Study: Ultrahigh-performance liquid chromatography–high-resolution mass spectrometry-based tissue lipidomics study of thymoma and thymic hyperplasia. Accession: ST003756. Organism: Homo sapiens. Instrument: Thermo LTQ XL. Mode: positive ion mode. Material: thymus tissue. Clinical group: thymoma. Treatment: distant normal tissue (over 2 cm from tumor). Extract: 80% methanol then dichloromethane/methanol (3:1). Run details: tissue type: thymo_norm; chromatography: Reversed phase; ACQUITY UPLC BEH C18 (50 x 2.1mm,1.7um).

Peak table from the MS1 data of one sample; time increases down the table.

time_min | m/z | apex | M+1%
1.32 | 716.491 | 3.2e3 | -
1.32 | 845.122 | 3.0e3 | -
1.32 | 650.436 | 3.0e3 | -
1.32 | 270.242 | 2.7e3 | -
1.32 | 516.388 | 2.6e3 | -
1.32 | 106.049 | 2.6e3 | -
1.32 | 812.562 | 2.5e3 | -
1.32 | 482.963 | 2.4e3 | -
1.34 | 294.279 | 4.8e4 | 14
1.34 | 356.351 | 1.4e4 | -
1.34 | 326.304 | 1.2e4 | -
1.34 | 488.392 | 7.8e3 | -
1.34 | 876.658 | 7.0e3 | 73
1.34 | 198.680 | 6.7e3 | -
1.34 | 471.324 | 6.6e3 | -
1.34 | 664.451 | 5.5e3 | -
1.34 | 401.246 | 5.4e3 | -
1.34 | 284.294 | 4.8e3 | -
1.34 | 343.330 | 4.7e3 | -
1.34 | 409.182 | 4.6e3 | -
1.34 | 574.429 | 4.6e3 | -
1.34 | 901.622 | 4.5e3 | -
1.34 | 411.267 | 4.5e3 | -
1.34 | 600.445 | 3.7e3 | -
1.34 | 672.465 | 3.5e3 | -
1.34 | 607.425 | 3.4e3 | -
1.34 | 942.937 | 3.3e3 | -
1.34 | 638.345 | 2.7e3 | -
1.34 | 390.109 | 2.6e3 | -
1.35 | 104.070 | 3.4e4 | -
1.35 | 384.346 | 2.5e4 | -
1.35 | 879.612 | 6.9e3 | 54
1.35 | 331.283 | 5.5e3 | -
1.35 | 296.294 | 4.8e3 | -
1.35 | 504.386 | 4.5e3 | -
1.35 | 592.420 | 3.2e3 | -
1.35 | 374.325 | 3.2e3 | -
1.35 | 227.164 | 3.0e3 | -
1.35 | 856.131 | 3.0e3 | -
1.37 | 578.076 | 5.9e3 | 68
1.37 | 308.294 | 4.8e3 | -
1.37 | 850.123 | 4.7e3 | -
1.37 | 703.535 | 3.1e3 | -
1.39 | 320.315 | 1.1e4 | -
1.39 | 832.631 | 6.9e3 | -
1.39 | 428.326 | 6.2e3 | -
1.39 | 857.595 | 4.7e3 | 114
1.39 | 295.226 | 4.1e3 | -
1.39 | 589.563 | 3.5e3 | -
1.39 | 170.066 | 3.0e3 | -
1.39 | 122.125 | 2.6e3 | -
1.41 | 460.268 | 5.5e4 | -
1.41 | 327.336 | 4.2e4 | 15
1.41 | 835.581 | 7.4e3 | 60
1.41 | 563.066 | 4.6e3 | -
1.41 | 686.480 | 3.9e3 | -
1.41 | 577.741 | 2.9e3 | -
1.41 | 430.407 | 2.7e3 | -
1.41 | 502.348 | 2.5e3 | -
1.41 | 120.101 | 2.5e3 | -
1.42 | 788.606 | 9.3e3 | -
1.42 | 371.362 | 5.2e3 | -
1.42 | 678.463 | 4.2e3 | -
1.44 | 196.784 | 8.4e3 | -
1.44 | 813.570 | 7.9e3 | 91
1.44 | 855.801 | 4.2e3 | -
1.44 | 125.985 | 3.3e3 | -
1.44 | 316.308 | 3.3e3 | -
1.46 | 791.556 | 1.0e4 | 64
1.46 | 518.402 | 5.4e3 | -
1.46 | 198.681 | 5.2e3 | -
1.46 | 381.335 | 5.0e3 | -
1.46 | 533.715 | 4.9e3 | 55
1.46 | 548.392 | 3.9e3 | 105
1.46 | 426.393 | 3.4e3 | -
1.46 | 391.403 | 3.2e3 | -
1.47 | 426.465 | 2.6e4 | 21
1.47 | 130.158 | 2.3e4 | -
1.47 | 289.053 | 2.0e4 | -
1.47 | 349.273 | 8.8e3 | -
1.47 | 744.580 | 8.5e3 | 31
1.47 | 262.252 | 5.7e3 | -
1.47 | 519.041 | 3.3e3 | 102
1.47 | 198.672 | 3.1e3 | -
1.47 | 146.173 | 2.6e3 | -
1.49 | 769.543 | 1.0e4 | 99
1.49 | 660.466 | 4.6e3 | -
1.49 | 341.014 | 4.4e3 | -
1.49 | 855.790 | 4.0e3 | -
1.49 | 132.137 | 3.1e3 | -
1.49 | 198.684 | 2.6e3 | -
1.51 | 747.530 | 1.7e4 | 104
1.51 | 180.080 | 3.0e3 | -
1.51 | 712.496 | 2.9e3 | -
1.51 | 544.418 | 2.6e3 | -
1.51 | 161.070 | 2.5e3 | -
1.53 | 700.554 | 1.0e4 | 30
1.53 | 450.886 | 3.7e3 | -
1.53 | 845.451 | 2.6e3 | -
1.54 | 444.322 | 4.3e3 | -
1.54 | 202.991 | 2.9e3 | -
1.56 | 725.517 | 2.0e4 | 70
1.56 | 656.528 | 9.3e3 | 28
1.56 | 429.307 | 2.8e3 | -
1.56 | 740.528 | 2.7e3 | -
1.58 | 145.169 | 5.1e4 | -
1.58 | 116.143 | 2.3e4 | -
1.58 | 703.505 | 2.0e4 | 79
1.58 | 198.683 | 4.8e3 | -
1.58 | 724.450 | 3.4e3 | -
1.58 | 832.238 | 2.7e3 | -
1.60 | 681.492 | 2.4e4 | 81
1.60 | 468.343 | 2.1e4 | 21
1.60 | 674.481 | 1.3e4 | 28
1.60 | 702.512 | 6.6e3 | -
1.60 | 159.149 | 3.1e3 | -
1.60 | 362.974 | 2.6e3 | -
1.60 | 618.201 | 2.5e3 | -
1.61 | 246.022 | 3.8e4 | -
1.61 | 612.501 | 7.6e3 | 39
1.61 | 124.038 | 3.1e3 | -
1.61 | 315.010 | 3.0e3 | -
1.63 | 150.112 | 8.4e3 | -
1.63 | 850.133 | 2.8e3 | -
1.63 | 272.222 | 2.4e3 | -
1.65 | 173.020 | 3.6e4 | -
1.65 | 659.479 | 3.0e4 | 56
1.65 | 328.320 | 9.7e3 | -
1.65 | 324.216 | 9.6e3 | -
1.65 | 190.047 | 9.3e3 | -
1.65 | 297.984 | 6.6e3 | -
1.65 | 143.154 | 6.3e3 | -
1.65 | 414.356 | 4.4e3 | -
1.65 | 130.064 | 3.1e3 | -
1.67 | 637.466 | 2.5e4 | 68
1.67 | 240.180 | 4.4e3 | -
1.67 | 182.165 | 2.9e3 | -
1.67 | 386.325 | 2.6e3 | -
1.67 | 196.154 | 2.6e3 | -
1.69 | 542.439 | 3.6e3 | -
1.69 | 851.460 | 2.8e3 | -
1.69 | 684.501 | 2.6e3 | -
1.70 | 486.392 | 7.7e3 | -
1.70 | 568.475 | 6.0e3 | -
1.70 | 470.361 | 5.5e3 | 48
1.70 | 386.972 | 4.5e3 | -
1.70 | 425.303 | 4.2e3 | -
1.70 | 514.407 | 3.5e3 | -
1.72 | 615.453 | 2.3e4 | 61
1.72 | 441.334 | 1.2e4 | 28
1.72 | 369.946 | 1.1e4 | -
1.72 | 845.461 | 3.6e3 | -
1.72 | 754.544 | 3.2e3 | -
1.72 | 789.544 | 3.1e3 | -
1.72 | 656.470 | 2.6e3 | -
1.74 | 447.324 | 1.9e4 | 18
1.74 | 565.564 | 1.0e4 | 45
1.74 | 716.527 | 1.0e4 | 40
1.74 | 423.324 | 8.2e3 | 24
1.74 | 530.438 | 7.6e3 | -
1.74 | 790.556 | 7.1e3 | 68
1.74 | 450.377 | 5.8e3 | -
1.74 | 672.502 | 5.5e3 | 43
1.74 | 458.360 | 4.1e3 | -
1.74 | 728.527 | 3.9e3 | -
1.74 | 726.511 | 3.8e3 | -
1.74 | 540.423 | 3.7e3 | -
1.74 | 352.919 | 3.2e3 | -
1.74 | 456.255 | 2.7e3 | -
1.74 | 166.014 | 2.4e3 | -
1.76 | 688.497 | 3.0e4 | 35
1.76 | 644.470 | 1.0e4 | 31
1.76 | 401.339 | 6.3e3 | -
1.76 | 358.040 | 5.2e3 | -
1.76 | 133.105 | 4.2e3 | -
1.76 | 660.502 | 3.9e3 | -
1.76 | 412.976 | 3.4e3 | -
1.76 | 794.695 | 3.1e3 | -
1.78 | 301.321 | 2.2e4 | -
1.78 | 502.408 | 1.2e4 | 27
1.78 | 329.352 | 7.9e3 | -
1.78 | 467.912 | 7.2e3 | -
1.78 | 524.449 | 6.7e3 | -
1.78 | 714.512 | 6.6e3 | -
1.78 | 1168.846 | 6.4e3 | 67
1.78 | 484.939 | 5.1e3 | -
1.78 | 552.423 | 4.5e3 | -
1.78 | 218.211 | 4.2e3 | -
1.78 | 456.306 | 3.0e3 | -
1.79 | 700.496 | 5.2e3 | 59
1.79 | 845.787 | 4.0e3 | -
1.79 | 742.543 | 3.8e3 | -
1.79 | 524.392 | 3.7e3 | -
1.79 | 676.497 | 3.6e3 | -
1.79 | 429.317 | 3.4e3 | -
1.81 | 327.336 | 5.8e4 | 15
1.81 | 355.367 | 3.7e4 | 15
1.81 | 591.580 | 5.9e3 | 57
1.81 | 300.289 | 4.3e3 | -
1.81 | 623.516 | 4.2e3 | -
1.81 | 236.167 | 3.7e3 | -
1.81 | 332.291 | 3.7e3 | -
1.81 | 198.671 | 3.4e3 | -
1.81 | 116.081 | 3.3e3 | -
1.81 | 552.401 | 3.0e3 | -
1.81 | 124.039 | 2.7e3 | -
1.81 | 699.522 | 2.7e3 | -
1.81 | 472.868 | 2.7e3 | -
1.81 | 432.288 | 2.7e3 | -
1.81 | 117.101 | 2.6e3 | -
1.83 | 473.340 | 1.8e4 | 17
1.83 | 413.282 | 9.5e3 | -
1.83 | 1124.821 | 6.5e3 | 55
1.83 | 488.392 | 5.3e3 | -
1.84 | 413.265 | 3.9e4 | 17
1.84 | 528.423 | 1.6e4 | 27
1.84 | 571.427 | 1.4e4 | 89
1.84 | 670.486 | 6.6e3 | -
1.84 | 480.423 | 5.8e3 | -
1.84 | 649.532 | 4.4e3 | -
1.84 | 557.457 | 3.5e3 | -
1.84 | 482.270 | 3.1e3 | -
1.84 | 429.239 | 2.9e3 | -
1.84 | 152.070 | 2.5e3 | -
1.86 | 121.122 | 5.9e4 | -
1.86 | 111.091 | 5.4e4 | -
1.86 | 196.784 | 7.7e3 | -
1.86 | 788.540 | 6.3e3 | -
1.86 | 184.985 | 4.2e3 | -
1.86 | 470.418 | 3.1e3 | -
1.86 | 498.449 | 2.5e3 | -
1.86 | 682.360 | 2.4e3 | -
1.88 | 1080.795 | 7.7e3 | 62
1.88 | 464.371 | 5.9e3 | -
1.88 | 698.517 | 5.2e3 | -
1.88 | 445.118 | 3.3e3 | -
1.90 | 549.414 | 1.7e4 | 69
1.90 | 556.454 | 9.2e3 | -
1.90 | 550.233 | 8.9e3 | -
1.90 | 369.350 | 3.2e3 | -
1.93 | 367.335 | 6.4e4 | 21
1.93 | 527.400 | 1.3e4 | 65
1.93 | 336.325 | 6.7e3 | -
1.93 | 436.397 | 5.6e3 | -
1.93 | 714.549 | 2.5e3 | -
1.95 | 1036.768 | 1.2e4 | 51
1.95 | 354.336 | 2.7e3 | -
1.95 | 371.314 | 2.5e3 | -
1.97 | 196.787 | 6.5e3 | -
1.97 | 416.371 | 4.6e3 | -
1.97 | 409.939 | 2.5e3 | -
1.99 | 686.517 | 1.0e4 | 35
1.99 | 212.149 | 7.3e3 | -
1.99 | 359.315 | 4.0e3 | -
1.99 | 322.309 | 3.8e3 | -
1.99 | 954.539 | 3.7e3 | -
1.99 | 388.341 | 3.2e3 | -
1.99 | 694.200 | 3.0e3 | -
1.99 | 760.644 | 2.8e3 | -
1.99 | 476.373 | 2.6e3 | -
1.99 | 554.439 | 2.5e3 | -
1.99 | 710.642 | 2.4e3 | -
2.00 | 429.278 | 2.3e4 | 15
2.00 | 489.334 | 1.4e4 | 24
2.00 | 658.486 | 1.3e4 | 31
2.00 | 401.340 | 1.3e4 | 21
2.00 | 505.387 | 1.1e4 | 59
2.00 | 741.637 | 1.1e4 | -
2.00 | 992.741 | 9.2e3 | 62
2.00 | 741.579 | 8.6e3 | 37
2.00 | 541.296 | 7.3e3 | 24
2.00 | 341.304 | 5.5e3 | -
2.00 | 839.546 | 4.6e3 | 41
2.00 | 712.533 | 4.4e3 | -
2.00 | 702.512 | 4.2e3 | -
2.00 | 430.368 | 3.7e3 | -
2.00 | 404.371 | 3.5e3 | -
2.00 | 563.256 | 3.5e3 | -
2.00 | 475.283 | 3.3e3 | -
2.00 | 686.553 | 2.7e3 | -
2.02 | 376.341 | 3.1e4 | 19
2.02 | 769.668 | 1.7e4 | -
2.02 | 498.265 | 6.1e3 | -
2.02 | 788.674 | 4.0e3 | 63
2.02 | 582.470 | 2.9e3 | -
2.02 | 724.532 | 2.5e3 | -
2.04 | 596.232 | 4.9e3 | -
2.04 | 711.225 | 3.2e3 | -
2.04 | 684.538 | 2.5e3 | -
2.06 | 392.372 | 4.8e3 | -
2.06 | 512.392 | 4.0e3 | -
2.06 | 504.403 | 3.8e3 | -
2.06 | 478.387 | 3.3e3 | -
2.06 | 532.417 | 2.9e3 | -
2.08 | 948.715 | 1.3e4 | 57
2.08 | 168.123 | 9.6e3 | -
2.08 | 540.424 | 4.9e3 | -
2.08 | 906.255 | 3.6e3 | -
2.08 | 936.695 | 3.4e3 | -
2.08 | 492.403 | 3.0e3 | -
2.09 | 684.502 | 5.3e3 | 25
2.09 | 506.418 | 3.6e3 | -
2.11 | 483.375 | 7.5e3 | 76
2.11 | 560.450 | 3.3e3 | -
2.11 | 518.171 | 2.9e3 | -
2.11 | 300.201 | 2.7e3 | -
2.11 | 112.050 | 2.7e3 | -
2.11 | 461.361 | 2.5e3 | -
2.15 | 904.689 | 1.4e4 | 45
2.15 | 461.270 | 3.3e3 | -
2.15 | 341.014 | 2.6e3 | -
2.15 | 850.466 | 2.4e3 | -
2.17 | 198.677 | 3.1e3 | -
2.17 | 846.121 | 2.4e3 | -
2.19 | 700.533 | 4.4e3 | -
2.19 | 892.667 | 3.2e3 | -
2.20 | 319.943 | 4.8e3 | -
2.20 | 675.502 | 2.8e3 | -
2.22 | 860.663 | 1.4e4 | 45
2.22 | 196.790 | 5.4e3 | -
2.24 | 962.668 | 5.0e3 | 72
2.24 | 431.177 | 4.6e3 | -
2.26 | 115.122 | 6.1e4 | -
2.26 | 848.642 | 4.2e3 | -
2.26 | 907.261 | 4.0e3 | -
2.26 | 845.786 | 2.6e3 | -
2.28 | 198.669 | 3.1e3 | -
2.30 | 566.174 | 1.9e4 | 27
2.30 | 196.788 | 6.3e3 | -
2.30 | 934.637 | 5.7e3 | 60
2.30 | 521.116 | 3.6e3 | -
2.30 | 850.457 | 3.4e3 | -
2.30 | 290.283 | 2.5e3 | -
2.32 | 184.073 | 4.6e4 | 4
2.32 | 816.637 | 1.4e4 | 37
2.32 | 432.358 | 2.9e3 | -
2.33 | 981.275 | 2.4e3 | -
2.35 | 804.616 | 5.7e3 | 45
2.35 | 534.368 | 3.0e3 | -
2.35 | 238.253 | 2.8e3 | -
2.37 | 504.358 | 4.7e4 | 24
2.37 | 476.326 | 1.2e4 | 19
2.37 | 149.128 | 2.6e3 | -
2.37 | 716.527 | 2.5e3 | -
2.39 | 145.169 | 5.8e4 | -
2.39 | 772.611 | 1.5e4 | 29
2.39 | 198.673 | 3.7e3 | -
2.41 | 550.142 | 3.0e3 | -
2.43 | 730.243 | 3.6e4 | 41
2.43 | 362.974 | 3.8e3 | -
2.43 | 440.408 | 2.7e3 | -
2.45 | 682.522 | 3.3e3 | 46
2.46 | 760.590 | 7.0e3 | 44
2.48 | 309.314 | 3.5e3 | -
2.48 | 283.018 | 3.0e3 | -
2.48 | 532.186 | 2.9e3 | -
2.48 | 670.522 | 2.6e3 | 57
2.50 | 728.585 | 1.5e4 | 33
2.50 | 266.284 | 5.4e3 | -
2.50 | 186.148 | 4.2e3 | -
2.50 | 274.053 | 3.6e3 | -
2.52 | 111.091 | 5.4e4 | -
2.52 | 845.458 | 3.4e3 | -
2.52 | 794.694 | 2.4e3 | -
2.54 | 186.043 | 1.3e4 | -
2.54 | 240.180 | 5.8e3 | -
2.54 | 698.516 | 4.1e3 | 43
2.56 | 716.564 | 7.3e3 | 50
2.56 | 580.527 | 3.0e3 | 48
2.58 | 142.026 | 5.5e3 | -
2.58 | 196.784 | 5.3e3 | -
2.58 | 666.528 | 2.4e3 | -
2.59 | 684.559 | 1.4e4 | 37
2.61 | 694.559 | 3.3e3 | 53
2.63 | 347.974 | 2.4e3 | -
2.65 | 445.366 | 8.3e3 | -
2.65 | 420.358 | 5.6e3 | 38
2.65 | 198.669 | 3.1e3 | -
2.67 | 330.957 | 5.1e3 | -
2.67 | 196.784 | 4.5e3 | -
2.67 | 159.149 | 3.8e3 | -
2.67 | 112.094 | 2.6e3 | -
2.67 | 730.543 | 2.5e3 | -
2.69 | 794.680 | 2.8e3 | -
2.71 | 241.252 | 3.9e4 | 7
2.71 | 283.299 | 3.7e4 | 10
2.71 | 640.533 | 1.3e4 | 33
2.71 | 156.149 | 3.4e3 | -
2.73 | 672.538 | 1.1e4 | 48
2.73 | 198.674 | 4.0e3 | -
2.73 | 700.570 | 3.0e3 | -
2.74 | 151.061 | 5.3e3 | -
2.74 | 273.493 | 4.5e3 | -
2.76 | 324.216 | 1.8e4 | -
2.76 | 516.423 | 9.6e3 | -
2.76 | 112.075 | 6.6e3 | -
2.76 | 696.538 | 4.3e3 | -
2.76 | 774.561 | 3.6e3 | -
2.76 | 132.137 | 3.1e3 | -
2.76 | 845.791 | 2.4e3 | -
